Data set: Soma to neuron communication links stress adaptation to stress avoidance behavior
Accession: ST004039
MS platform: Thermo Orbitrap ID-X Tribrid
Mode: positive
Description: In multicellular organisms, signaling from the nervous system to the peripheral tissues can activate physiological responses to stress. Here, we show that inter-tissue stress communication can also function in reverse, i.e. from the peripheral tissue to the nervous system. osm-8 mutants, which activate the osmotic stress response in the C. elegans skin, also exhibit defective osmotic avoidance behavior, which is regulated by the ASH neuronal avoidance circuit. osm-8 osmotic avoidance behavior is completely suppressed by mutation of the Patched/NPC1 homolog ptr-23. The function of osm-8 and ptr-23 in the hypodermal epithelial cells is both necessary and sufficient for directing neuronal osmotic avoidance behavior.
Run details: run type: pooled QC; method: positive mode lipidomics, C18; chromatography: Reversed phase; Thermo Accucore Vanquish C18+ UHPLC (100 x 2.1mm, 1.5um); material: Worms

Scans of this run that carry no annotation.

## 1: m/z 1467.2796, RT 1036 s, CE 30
184.0731(100)
501.5976(98)
608.5256(89)
237.9683(83)
184.7997(82)
166.1029(79)

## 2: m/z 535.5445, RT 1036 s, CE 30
59.0603(100)
88.1123(72)
150.9299(71)
85.1009(67)
110.9155(65)
155.0298(60)

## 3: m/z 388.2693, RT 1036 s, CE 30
88.1120(100)
169.0852(16)
95.3454(13)
154.2101(12)
85.0461(11)
62.5208(11)

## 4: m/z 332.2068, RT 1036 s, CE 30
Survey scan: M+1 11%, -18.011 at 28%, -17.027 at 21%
169.0872(100)
60.5122(94)
52.4092(92)
158.6129(91)
122.6823(90)
327.7625(89)
53.9534(86)

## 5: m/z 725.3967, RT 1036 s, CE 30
102.1275(100)
113.0599(46)
263.1116(15)
195.9332(14)

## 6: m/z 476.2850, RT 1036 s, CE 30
88.1120(100)
59.0601(55)
102.1281(39)
108.0349(36)
83.0259(33)
322.2135(31)
429.4882(31)

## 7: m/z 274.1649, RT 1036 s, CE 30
228.0718(100)
221.1157(87)
113.0593(85)
215.9605(80)
90.0182(76)
125.8632(75)
84.0874(73)

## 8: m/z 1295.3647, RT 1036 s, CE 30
355.0696(100)
359.0309(60)
166.9558(41)

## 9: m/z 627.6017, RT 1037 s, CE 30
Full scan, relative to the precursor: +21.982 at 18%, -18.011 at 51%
250.2527(100)
251.2566(96)
609.6032(91)
268.2623(70)
269.2688(50)
252.2599(49)
394.7691(34)
283.2618(33)
426.0270(32)

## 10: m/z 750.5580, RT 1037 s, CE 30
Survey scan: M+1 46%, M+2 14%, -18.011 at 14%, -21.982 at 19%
88.1118(100)
389.6174(3)
80.3032(3)
117.4914(3)

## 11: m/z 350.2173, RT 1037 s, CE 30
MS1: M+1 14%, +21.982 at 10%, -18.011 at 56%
76.3194(100)
342.8049(90)
78.6391(90)
83.3473(88)
231.9001(87)
59.1054(87)
59.7956(85)
55.3280(78)

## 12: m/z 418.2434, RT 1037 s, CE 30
88.1120(100)
74.0965(32)
59.0602(28)
137.0807(23)

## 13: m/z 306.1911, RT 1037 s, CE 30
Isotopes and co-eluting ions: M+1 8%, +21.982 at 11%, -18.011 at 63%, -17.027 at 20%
90.3233(100)
59.7267(100)

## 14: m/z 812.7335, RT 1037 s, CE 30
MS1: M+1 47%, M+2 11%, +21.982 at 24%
250.2530(100)
184.0736(45)
616.6027(23)
238.2541(16)
604.6038(9)
634.6118(9)
618.6163(8)
250.2839(7)
251.2577(7)
268.2644(5)
85.9955(4)
127.8670(4)
116.9459(4)

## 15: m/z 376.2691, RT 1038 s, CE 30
88.1119(100)
59.0605(42)
157.6100(32)
102.1958(32)
71.3006(31)
276.5497(31)
66.2419(30)
162.0135(29)

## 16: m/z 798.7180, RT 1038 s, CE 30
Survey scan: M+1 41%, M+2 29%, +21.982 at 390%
250.2535(100)
251.2575(80)
102.1279(68)
184.0734(43)
618.6097(22)

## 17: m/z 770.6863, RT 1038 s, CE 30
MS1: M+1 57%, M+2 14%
353.3051(100)
367.3205(95)
365.3067(65)
418.3085(37)
81.0698(36)
184.0738(30)
360.7783(21)

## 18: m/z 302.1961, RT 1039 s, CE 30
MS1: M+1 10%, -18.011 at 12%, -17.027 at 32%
75.0328(100)
170.0488(86)
63.0204(84)
232.8100(81)

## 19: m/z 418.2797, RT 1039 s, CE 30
88.1119(100)
59.0602(74)
102.1268(54)
74.0964(39)
371.0645(37)
123.1535(35)
52.0274(35)
88.0563(34)
128.1567(32)
175.2000(31)
113.0602(31)

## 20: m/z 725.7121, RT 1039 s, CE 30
302.0034(100)
176.6985(99)
152.6391(93)
166.5948(84)

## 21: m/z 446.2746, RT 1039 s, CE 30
88.1120(100)
59.0602(47)
102.1275(46)
175.5453(35)
213.6456(33)
52.4635(32)
51.7259(31)
53.1617(30)
94.5091(30)
83.1322(30)
58.6349(29)
67.8170(29)

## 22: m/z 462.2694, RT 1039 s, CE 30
88.1121(100)
102.1274(61)
87.0938(43)
70.8990(36)

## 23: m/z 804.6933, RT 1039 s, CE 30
184.0731(100)
185.0766(20)
186.0772(11)
86.0964(3)
124.9996(2)
187.0827(1)
319.7518(1)
117.8852(1)
197.0571(1)

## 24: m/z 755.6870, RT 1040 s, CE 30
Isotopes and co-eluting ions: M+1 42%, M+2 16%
180.2949(100)
172.7492(99)
131.3484(93)
151.6923(89)
143.7456(84)

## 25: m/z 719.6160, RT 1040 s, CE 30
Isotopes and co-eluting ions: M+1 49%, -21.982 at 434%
719.6149(100)
79.9577(6)
659.5920(3)
80.0691(1)

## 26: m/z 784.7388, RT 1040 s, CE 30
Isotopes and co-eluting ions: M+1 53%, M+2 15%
88.1119(100)
184.0735(6)
89.1154(3)
324.9752(2)
149.0585(1)

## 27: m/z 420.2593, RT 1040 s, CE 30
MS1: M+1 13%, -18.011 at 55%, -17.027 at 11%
88.1122(100)
60.7107(90)
89.1224(90)
102.2548(90)
119.1884(87)
114.7080(78)

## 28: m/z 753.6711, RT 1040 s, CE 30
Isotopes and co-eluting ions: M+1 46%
184.0735(100)
495.4713(63)
479.9809(58)
136.0042(54)

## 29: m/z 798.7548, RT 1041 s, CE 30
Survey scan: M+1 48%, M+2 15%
250.2527(100)
251.2562(82)
102.1275(28)
618.6118(27)
252.2598(26)
238.2525(13)
239.2563(13)
620.6227(11)
617.6064(10)
269.2665(7)
606.6098(7)
619.6193(7)
636.6179(6)
268.2649(5)
250.2190(4)
240.2604(4)
616.6043(3)
121.1014(3)
635.6097(3)
184.0732(3)
253.2726(3)
109.1014(2)
131.8459(2)
135.1165(2)
385.3916(2)
126.8264(2)

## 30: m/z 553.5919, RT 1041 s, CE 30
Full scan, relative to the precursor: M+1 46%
134.0460(100)
89.9425(96)
367.2782(95)
104.6845(93)
83.6691(91)
84.6250(89)

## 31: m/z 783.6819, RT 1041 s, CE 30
88.1120(100)
184.0729(31)
89.1153(7)
638.3484(6)
392.0211(5)

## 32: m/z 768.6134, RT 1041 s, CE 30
725.5453(100)
164.0086(88)
605.5867(83)
120.9664(47)
627.5655(30)
85.1010(27)
726.5626(19)
447.3488(18)
721.3788(15)
649.5175(15)
149.0928(14)
492.4587(14)
145.9972(13)

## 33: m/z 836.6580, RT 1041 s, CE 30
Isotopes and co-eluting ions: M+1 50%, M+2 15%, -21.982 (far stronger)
836.6570(100)
92.9626(6)
184.0734(2)
470.3114(1)
93.0742(1)

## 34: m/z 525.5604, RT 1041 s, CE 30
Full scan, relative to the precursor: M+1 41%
133.0857(100)
89.0595(92)
327.1988(35)
111.1166(34)
59.0601(33)
71.0850(32)
379.2079(26)

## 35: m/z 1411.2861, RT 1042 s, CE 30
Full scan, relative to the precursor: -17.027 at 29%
173.0819(100)
1114.7952(87)
1231.3251(80)
837.9506(77)
720.3782(75)
503.2795(71)
1049.9965(70)
184.0744(68)

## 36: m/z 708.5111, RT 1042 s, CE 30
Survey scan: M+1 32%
495.2639(100)
551.3274(86)
607.3893(68)
663.4491(36)
319.8617(13)
97.0648(11)
268.1317(11)
407.1405(10)
285.1079(10)
115.8562(10)

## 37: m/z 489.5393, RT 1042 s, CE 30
97.1012(100)
83.0853(95)
71.0854(74)
57.0699(69)
88.1120(59)
59.0603(55)
69.0698(52)
111.1171(44)
85.1009(35)
74.0958(31)
487.3106(30)

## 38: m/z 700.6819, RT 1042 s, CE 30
113.0596(100)
445.2362(54)
114.0635(45)
81.0300(42)
453.3326(38)

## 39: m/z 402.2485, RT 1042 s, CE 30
88.1120(100)
102.1281(97)
59.0601(49)
121.9014(36)

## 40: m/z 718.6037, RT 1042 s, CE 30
718.6037(100)
79.9578(12)
409.3300(10)
490.4240(9)
680.5724(9)
